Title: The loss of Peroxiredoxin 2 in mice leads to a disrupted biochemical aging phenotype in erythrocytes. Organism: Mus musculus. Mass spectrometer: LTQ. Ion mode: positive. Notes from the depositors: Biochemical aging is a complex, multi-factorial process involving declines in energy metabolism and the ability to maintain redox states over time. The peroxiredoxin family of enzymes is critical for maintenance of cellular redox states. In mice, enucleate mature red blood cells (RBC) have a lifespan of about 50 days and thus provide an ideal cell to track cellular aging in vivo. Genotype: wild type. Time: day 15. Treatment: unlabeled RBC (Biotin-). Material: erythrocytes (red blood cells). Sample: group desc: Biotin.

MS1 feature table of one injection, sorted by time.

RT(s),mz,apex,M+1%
309,588.6,1.1e4,-
310,319.3,6.3e4,-
310,292.1,5.6e4,-
310,243.3,5.1e4,-
310,700.6,4.1e4,-
310,536.7,3.5e4,-
310,479.0,3.5e4,-
310,718.4,3.3e4,70
310,289.1,3.1e4,-
310,293.2,2.9e4,-
310,616.6,2.9e4,-
310,365.1,2.4e4,-
310,671.1,2.1e4,-
310,505.3,2.0e4,-
310,538.3,1.8e4,-
310,510.4,6.5e4,-
310,702.1,4.2e4,-
310,290.1,3.9e4,-
310,621.5,2.5e4,-
310,622.4,2.0e4,-
310,527.1,1.8e4,-
310,740.4,1.8e4,-
310,756.5,1.5e4,-
311,351.3,4.7e4,-
311,350.3,4.7e4,-
311,477.3,4.0e4,-
311,540.4,2.9e4,-
311,700.3,2.6e4,-
311,529.4,1.9e4,-
311,815.6,1.6e4,-
311,840.2,8.7e3,-
311,483.1,6.7e3,-
311,472.2,5.2e4,45
311,317.1,4.2e4,-
311,207.1,3.7e4,-
311,754.4,3.1e4,-
311,163.2,2.2e4,-
311,539.6,8.8e3,-
311,466.1,4.2e4,-
311,533.4,2.7e4,-
311,734.4,2.6e4,-
311,517.9,2.3e4,-
311,465.3,2.1e4,-
311,628.2,1.6e4,-
311,629.1,1.5e4,-
311,879.8,1.5e4,-
312,676.5,6.0e4,-
312,836.6,5.8e4,-
312,489.3,4.6e4,-
312,274.2,3.9e4,-
312,856.4,3.3e4,-
312,461.2,3.0e4,-
312,405.6,2.8e4,-
312,266.2,2.0e4,-
312,600.7,1.9e4,-
312,650.2,1.9e4,-
312,523.0,1.6e4,-
312,884.3,1.5e4,-
312,686.2,1.5e4,-
312,521.4,9.2e3,-
312,363.3,6.5e4,-
312,835.6,6.1e4,-
312,832.0,5.9e4,-
312,904.0,4.1e4,-
312,750.4,3.9e4,-
312,458.2,2.9e4,-
312,374.3,2.9e4,-
312,490.2,2.8e4,-
312,766.7,2.6e4,-
312,721.3,2.6e4,-
312,635.7,2.5e4,-
312,587.5,2.4e4,-
312,467.0,2.3e4,-
312,744.3,2.2e4,-
312,602.2,2.0e4,-
312,722.4,2.0e4,-
312,678.3,1.6e4,-
312,498.6,1.4e4,-
312,843.7,1.3e4,-
312,580.5,1.3e4,-
313,378.1,5.5e4,-
313,740.2,4.7e4,-
313,381.4,2.9e4,-
313,611.3,2.7e4,-
313,649.4,2.5e4,-
313,644.4,2.4e4,-
313,725.7,2.3e4,-
313,773.2,1.7e4,-
313,517.4,1.7e4,-
313,607.3,1.5e4,-
313,810.3,5.4e4,-
313,800.3,4.4e4,-
313,124.1,2.3e4,-
313,541.2,2.0e4,-
313,504.1,1.9e4,-
313,802.2,1.6e4,-
313,439.2,6.0e4,-
313,790.4,5.8e4,36
313,320.2,5.0e4,-
313,281.3,4.2e4,-
313,157.2,2.5e4,-
313,232.1,2.3e4,-
313,415.5,1.9e4,-
313,612.2,1.8e4,-
313,672.4,1.8e4,-
313,743.0,1.8e4,-
313,221.3,1.3e4,-
313,808.3,1.2e4,-
314,782.4,3.0e4,-
314,772.4,2.7e4,-
314,211.2,2.4e4,-
314,838.3,2.0e4,-
314,342.2,1.9e4,-
314,679.3,1.8e4,-
314,605.4,1.8e4,-
314,596.3,1.6e4,-
314,519.7,1.6e4,-
314,132.2,8.3e3,-
314,366.3,4.7e4,-
314,235.2,3.2e4,-
314,839.3,3.0e4,-
314,792.8,2.4e4,-
314,551.9,2.4e4,-
314,160.4,2.3e4,-
314,550.3,2.2e4,-
314,149.1,1.5e4,-
314,191.2,1.1e4,-
314,127.2,1.1e4,-
314,259.3,6.0e4,-
314,413.3,5.3e4,-
314,411.3,5.1e4,-
314,482.0,4.2e4,-
314,759.8,3.4e4,-
314,714.2,3.1e4,-
314,103.2,2.8e4,-
314,503.3,2.6e4,-
314,709.3,2.3e4,-
314,179.2,2.3e4,-
314,685.3,2.2e4,-
314,827.5,1.5e4,-
314,558.3,1.2e4,-
314,658.1,1.1e4,-
315,258.2,5.9e4,-
315,856.2,3.7e4,-
315,830.3,3.5e4,-
315,242.3,3.3e4,-
315,610.2,3.2e4,-
315,265.2,3.1e4,-
315,715.1,2.3e4,-
315,496.1,2.1e4,-
315,494.0,2.0e4,-
315,393.3,2.0e4,-
315,742.4,1.7e4,-
315,158.2,1.6e4,-
315,468.1,1.6e4,-
315,704.2,1.5e4,-
315,823.5,1.4e4,-
315,334.1,4.8e4,-
315,784.3,4.4e4,-
315,213.2,4.4e4,-
315,165.0,4.2e4,-
315,310.2,3.6e4,-
315,408.2,3.5e4,-
315,590.0,3.4e4,-
315,867.5,3.4e4,-
315,828.6,3.3e4,-
315,388.2,2.3e4,-
315,702.5,2.1e4,-
315,850.6,2.0e4,-
315,866.4,1.8e4,-
315,653.1,1.5e4,-
315,707.6,1.3e4,-
315,886.6,1.1e4,-
316,422.4,5.5e4,-
316,438.7,5.3e4,-
316,547.3,4.4e4,38
316,866.9,4.4e4,-
316,768.0,2.9e4,-
316,481.3,2.9e4,-
316,838.6,2.8e4,-
316,674.3,2.8e4,-
316,216.2,2.2e4,-
316,806.0,2.4e4,-
316,766.1,2.1e4,-
316,483.2,2.0e4,-
316,694.8,1.7e4,-
316,677.5,1.5e4,-
316,878.3,1.4e4,-
316,615.5,1.4e4,-
316,543.7,1.2e4,-
317,646.6,6.4e4,-
317,422.2,4.0e4,-
317,196.1,3.4e4,-
317,482.2,3.0e4,-
317,404.4,3.0e4,-
317,183.2,2.9e4,-
317,534.2,2.2e4,-
317,748.8,2.1e4,-
317,549.1,1.4e4,-
317,650.5,1.3e4,-
